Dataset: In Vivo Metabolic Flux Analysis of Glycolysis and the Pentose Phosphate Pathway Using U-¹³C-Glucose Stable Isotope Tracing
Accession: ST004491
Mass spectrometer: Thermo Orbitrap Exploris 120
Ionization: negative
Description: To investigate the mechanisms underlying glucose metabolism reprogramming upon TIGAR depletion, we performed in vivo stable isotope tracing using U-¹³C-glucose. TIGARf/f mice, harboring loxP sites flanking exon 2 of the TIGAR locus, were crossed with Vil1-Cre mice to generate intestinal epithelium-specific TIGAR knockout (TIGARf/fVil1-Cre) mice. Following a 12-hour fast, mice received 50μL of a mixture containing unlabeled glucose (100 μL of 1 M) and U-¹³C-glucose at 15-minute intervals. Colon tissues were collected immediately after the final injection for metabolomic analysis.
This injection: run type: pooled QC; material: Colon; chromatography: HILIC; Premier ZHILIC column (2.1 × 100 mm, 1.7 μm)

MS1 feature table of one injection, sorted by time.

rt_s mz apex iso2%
202 166.9837 3.6e5 -
202 173.0567 3.3e5 -
202 244.0940 3.3e5 -
202 170.8292 3.1e5 -
202 226.9964 1.2e6 36
202 173.0091 4.9e5 -
202 170.8331 4.6e5 -
202 198.8091 3.2e5 -
202 272.8831 3.2e5 -
203 182.9300 7.3e5 48
203 189.8614 3.5e5 -
203 293.1758 3.1e5 -
203 209.9490 5.3e5 14
205 217.0031 4.7e5 -
206 185.0220 9.2e5 -
206 221.0307 5.4e5 -
206 208.1191 3.8e5 -
209 156.9908 4.4e7 7
209 254.9678 6.3e6 14
209 352.9446 1.0e6 23
215 205.0717 3.1e5 -
215 221.0307 7.5e5 16
215 208.1190 4.8e5 1
216 242.0435 3.4e5 -
221 242.0435 4.1e5 2
221 173.0567 3.5e5 2
222 172.9579 3.3e5 -
222 166.0292 6.6e5 5
222 154.9474 5.0e5 -
223 350.1091 7.4e5 3
224 179.0561 1.0e7 1
224 161.0456 8.0e5 -
225 300.0395 4.9e5 4
227 173.0932 6.1e5 -
227 208.9851 3.8e5 -
228 286.9779 1.2e6 16
228 167.0210 2.9e7 1
228 335.0493 9.3e5 -
228 168.0182 3.5e5 -
229 292.0356 2.1e6 6
229 266.9463 1.7e6 2
229 248.9357 8.8e5 -
229 226.9289 3.2e5 -
229 244.9395 3.0e5 -
230 270.0653 1.8e6 4
230 166.0180 1.2e6 -
230 205.9221 3.3e5 -
231 249.0220 2.8e6 10
231 191.0197 6.1e5 3
232 271.0040 1.6e7 8
232 277.0587 1.2e7 -
232 235.0370 1.1e7 -
232 199.0700 6.6e6 -
232 241.0917 5.3e6 -
232 283.1135 3.2e6 -
232 208.9850 1.5e6 -
232 221.0307 3.9e5 -
233 170.0434 6.5e6 -
233 206.0104 4.4e6 4
233 212.0652 3.1e6 -
233 252.0466 7.9e5 -
233 334.0494 7.7e5 -
233 370.0165 6.3e5 -
233 376.0712 4.7e5 -
233 288.0138 3.8e5 -
235 305.0230 7.6e7 2
235 223.0199 5.9e7 1
235 387.0259 4.1e7 3
235 202.0788 8.2e5 -
235 203.0868 5.9e5 -
235 291.0072 3.6e5 -
237 200.0540 5.1e6 -
237 364.0601 4.7e5 -
237 282.0572 3.8e5 -
237 259.0911 1.5e6 -
241 181.0289 1.8e6 4
241 190.0155 9.8e5 -
241 221.0307 9.6e5 -
241 203.0286 9.4e5 2
242 249.0526 1.2e6 5
242 239.0142 8.8e5 9
242 192.9900 3.3e5 -
242 239.0772 6.6e5 2
242 348.0969 3.2e5 -
246 378.1041 3.4e5 4
246 220.0075 4.2e5 2
247 154.9474 6.6e5 -
247 172.9580 3.9e5 -
249 194.9059 8.1e5 -
252 259.0129 3.2e5 2
252 321.0827 1.5e7 3
252 165.0404 4.2e5 -
254 239.0772 3.5e5 -
256 179.0561 3.8e6 1
256 161.0456 5.4e5 -
256 156.0278 4.1e5 -
256 226.9964 3.8e5 32
257 173.0092 7.0e5 -
257 230.0393 3.2e5 -
257 274.9499 6.6e5 -
257 256.9393 6.1e5 -
258 343.0755 6.8e5 -
259 175.0246 2.1e8 1
259 245.0430 8.4e6 1
259 359.0421 1.6e6 -
259 389.0124 7.9e5 6
259 203.0867 5.7e5 -
259 191.0194 4.6e5 -
259 358.0461 4.2e5 -
259 234.9914 3.6e5 -
259 373.0384 4.3e6 4
259 202.0788 7.6e5 -
261 227.0648 5.3e5 -
262 173.0092 5.9e5 -
262 313.1129 1.7e6 2
262 230.0394 6.9e5 -
262 361.0905 5.4e5 29
263 325.1139 3.3e6 2
264 195.0510 4.7e6 2
264 277.1404 5.3e5 -
264 177.0404 3.8e5 -
264 168.0431 9.4e5 -
264 152.9958 7.1e5 -
264 171.0064 5.4e5 -
264 319.0910 5.0e5 -
264 202.0788 4.9e5 -
264 203.0867 3.5e5 -
265 242.0798 8.7e7 1
265 316.1166 2.5e7 2
265 257.0431 4.6e5 -
266 388.1489 9.2e5 3
266 305.1354 5.1e5 -
266 299.0990 5.8e5 -
267 285.0816 1.2e6 -
267 361.1380 1.2e6 2
267 258.0707 2.9e6 1
267 272.0864 7.1e5 -
268 231.0599 2.6e6 1
268 216.0238 4.3e5 -
269 307.0672 7.3e5 3
269 189.0129 6.7e5 -
270 194.9059 5.2e5 -
272 377.0856 5.6e5 29
272 199.0015 3.3e5 -
272 165.0405 3.3e6 -
272 166.9752 3.8e5 -
273 308.0987 3.1e7 2
273 215.0329 3.2e6 36
273 170.0459 3.1e6 -
273 290.0882 2.4e6 2
273 177.0406 2.0e6 21
273 154.0623 1.1e6 -
273 220.0828 1.1e6 -
273 367.1051 5.9e5 -
273 191.0198 5.1e5 -
273 327.0868 4.9e5 -
273 359.1195 4.8e5 -
273 323.1461 3.2e5 -
273 232.0940 3.1e5 -
273 179.0561 1.8e8 1
273 161.0456 3.1e7 1
273 239.0773 7.7e6 2
273 274.1772 6.5e6 -
273 159.0300 2.6e6 9
273 202.0788 1.3e6 -
273 203.0868 9.7e5 -
273 178.0723 5.6e5 -
273 201.0711 5.5e5 26
274 214.0486 5.0e6 2
274 230.1510 7.5e5 -
281 239.0773 1.1e6 2
281 215.0328 3.0e5 40
285 174.0884 7.5e5 -
287 337.0776 4.4e5 3
287 194.9059 1.5e6 -
287 286.0602 7.8e5 4
287 298.0239 5.6e5 -
287 166.0179 4.9e5 5
288 378.0981 1.1e6 3
290 299.0265 5.7e5 -
290 296.0517 5.4e5 2
292 214.0486 5.1e7 1
292 313.9739 4.2e6 2
292 195.0510 2.4e6 2
292 152.9959 1.5e6 2
292 185.0568 1.0e6 3
292 290.0341 6.3e5 6
292 158.0460 6.3e5 -
292 191.0198 5.7e5 -
292 167.0463 5.7e5 -
292 306.0766 1.1e6 5
293 239.1149 3.6e5 -
293 230.9969 1.0e6 4
294 288.1201 2.5e6 2
295 310.1020 5.4e5 -
295 324.0936 1.4e6 3
298 154.9474 3.9e5 -
298 217.0030 6.5e5 -
299 195.9058 3.3e5 -
300 272.8832 3.7e5 -
300 194.9059 2.0e6 -
301 321.1304 4.7e5 -
301 328.0583 2.2e6 5
301 344.0321 8.3e5 -
301 334.0713 3.8e5 -
302 325.9906 1.3e6 6
302 290.0340 3.4e5 -
303 306.0764 1.4e8 4
303 272.0887 1.0e7 2
303 288.0659 4.7e6 5
303 254.0782 3.4e6 1
303 160.0073 1.4e6 5
303 177.0339 9.8e5 5
303 210.0883 6.6e5 -
303 179.0461 5.8e5 -
303 203.0867 5.2e5 -
303 267.0721 2.1e6 2
303 202.0788 7.8e5 -
304 346.0555 3.3e7 2
305 318.0763 1.9e6 5
305 161.0455 4.3e5 -
306 194.9058 1.3e6 -
307 288.8878 9.1e5 -
308 190.9516 6.8e5 -
308 376.9263 6.0e5 -
309 196.8948 5.3e6 -
309 264.9340 3.7e6 -
309 210.9105 2.8e6 -
309 282.9445 2.1e6 -
309 197.8949 5.8e5 -
309 178.8842 4.5e6 -
309 282.0384 8.1e5 -
309 165.0404 7.8e5 -
309 225.0615 6.9e5 -
309 342.9111 6.0e5 5
309 179.8844 4.7e5 -
309 253.0499 4.6e5 -
310 188.9625 1.3e6 -
310 218.0669 1.0e6 -
310 281.9838 9.9e5 -
310 307.1147 8.5e5 -
310 363.0372 6.0e5 -
310 173.0091 3.8e5 -
310 298.0238 3.6e5 -
310 266.9397 3.4e5 -
310 183.9706 2.8e6 -
310 315.0808 1.4e6 -
310 165.9601 1.2e6 -
310 245.9712 9.3e5 -
310 168.0277 3.7e5 -
310 227.9606 3.2e5 -
311 273.0379 3.6e8 2
311 202.0788 1.5e6 -
311 203.0868 1.1e6 -
311 241.0118 1.0e6 -
311 201.0709 5.8e5 26
311 351.0152 4.8e5 -
311 314.0185 1.1e6 -
312 372.9631 3.0e7 4
312 370.9687 1.4e6 -
312 158.9391 3.3e5 -
313 191.0197 4.3e6 4
313 261.0728 1.4e6 -
313 231.0622 8.7e5 -
313 231.9555 3.7e5 -
313 320.9874 3.5e5 -
314 287.0496 2.2e6 2
314 193.0353 3.8e5 -
314 301.0650 3.3e5 -
314 303.0237 3.1e5 -
314 272.8832 5.1e5 -
314 328.0584 3.1e5 -
315 194.9058 2.6e6 -
315 274.1045 5.1e5 -
315 243.0622 3.2e5 -
317 224.0234 2.9e6 4
317 200.0564 8.9e5 -
317 334.1256 8.6e5 2
318 323.0285 1.5e7 2
318 188.0564 5.2e6 1
318 170.0459 1.1e6 -
318 287.9817 1.1e6 2
318 345.0104 4.2e5 -
318 259.0128 9.9e5 15
319 304.1150 3.6e5 -
319 239.0343 3.1e5 4
320 174.0407 2.8e7 1
320 273.9660 1.9e6 2
320 156.0303 1.9e6 1
321 160.0615 9.8e5 -
321 182.0432 3.2e5 -
322 382.1003 6.9e5 3
322 323.1460 4.8e5 -
322 337.0776 3.9e5 3
322 272.8832 3.5e5 -
322 194.9058 2.8e6 -
322 217.0029 6.2e5 -
322 195.9057 4.8e5 -
323 200.9496 6.7e5 -
324 365.0017 7.2e5 -
324 212.9625 5.5e5 -
325 171.0063 3.1e7 1
325 270.9315 1.8e7 2
325 343.0198 1.1e7 2
325 196.8948 3.2e6 -
325 348.9087 1.8e6 7
325 366.9654 1.3e6 -
325 268.9370 9.3e5 12
325 258.0383 8.0e5 -
325 234.9104 6.4e5 -
325 250.9726 5.2e5 -
325 391.0321 4.8e5 5
325 363.0332 3.4e5 5
325 197.8949 3.4e5 -
325 178.8842 3.0e6 -
325 229.0118 1.8e6 2
325 211.0012 8.3e5 -
325 179.8845 3.2e5 -
325 303.0485 3.1e5 -
326 328.9371 7.6e5 -
326 202.9689 3.2e5 -
326 341.0043 2.1e6 -
326 216.9445 3.7e5 -
326 302.5334 3.5e5 -
327 152.0023 2.6e6 5
327 195.9921 1.9e6 5
327 347.0396 1.3e7 2
327 168.9907 8.0e6 -
327 268.9160 6.8e6 -
327 338.9887 3.5e6 -
327 382.5501 1.2e6 -
327 180.8999 1.1e6 -
327 269.9161 8.5e5 -
327 192.8999 7.9e5 -
327 314.0187 7.2e5 6
327 380.9448 6.9e5 -
327 248.9570 5.1e5 -
327 266.9216 3.7e5 -
327 242.0340 3.6e5 -
327 398.9553 3.2e5 -
328 179.8921 7.2e5 20
328 369.0215 6.3e5 -
328 165.0405 4.9e5 -
328 228.9574 3.8e5 -
328 191.0197 4.1e6 -
328 399.9739 3.9e5 -
328 207.0146 3.3e5 -
329 300.0490 2.6e6 2
329 239.9618 4.2e5 -
329 174.0408 4.2e5 -
329 274.1044 3.2e5 -
330 184.9547 4.2e5 -
331 229.0118 1.2e6 2
331 195.9057 3.3e5 -
332 194.9058 2.1e6 -
332 328.9371 1.6e6 2
333 333.0591 1.4e7 3
333 306.9400 7.4e5 -
333 172.9546 5.4e5 -
334 243.0273 3.6e7 2
334 389.0852 2.8e6 3
334 207.0146 4.6e5 -
334 325.0305 4.6e5 -
334 342.9525 1.1e7 3
334 340.9582 5.7e5 -
334 302.9941 3.1e5 -
334 282.0289 9.1e5 3
334 328.0343 7.0e5 4
335 341.0044 2.0e6 3
335 362.9862 5.7e5 -
335 274.8721 3.7e5 -
335 178.8842 4.5e6 -
335 179.8844 5.1e5 -
335 152.9863 4.4e5 -
336 196.8948 8.1e6 -
336 197.8949 9.6e5 -
336 216.9284 9.4e5 -
336 198.9177 4.4e5 -
336 232.9023 3.1e5 -
336 278.9495 1.5e6 4
336 334.8795 8.4e5 4
336 236.9026 6.7e5 -
336 316.8689 5.3e5 4
336 292.9232 4.7e5 -
337 176.9358 2.7e7 2
337 158.9253 5.9e6 1
337 194.9464 3.9e6 -
337 229.0118 2.6e6 2
338 388.0648 4.2e6 3
338 290.0880 2.0e6 2
338 322.0444 4.9e5 -
338 370.0544 2.4e6 3
339 168.9812 1.3e6 5
340 241.0118 2.8e6 2
341 210.0284 1.2e6 1
341 192.0179 3.8e5 -
342 226.0391 5.1e5 4
342 298.0237 3.7e5 3
342 358.9475 1.0e6 3
343 259.0224 3.4e6 2
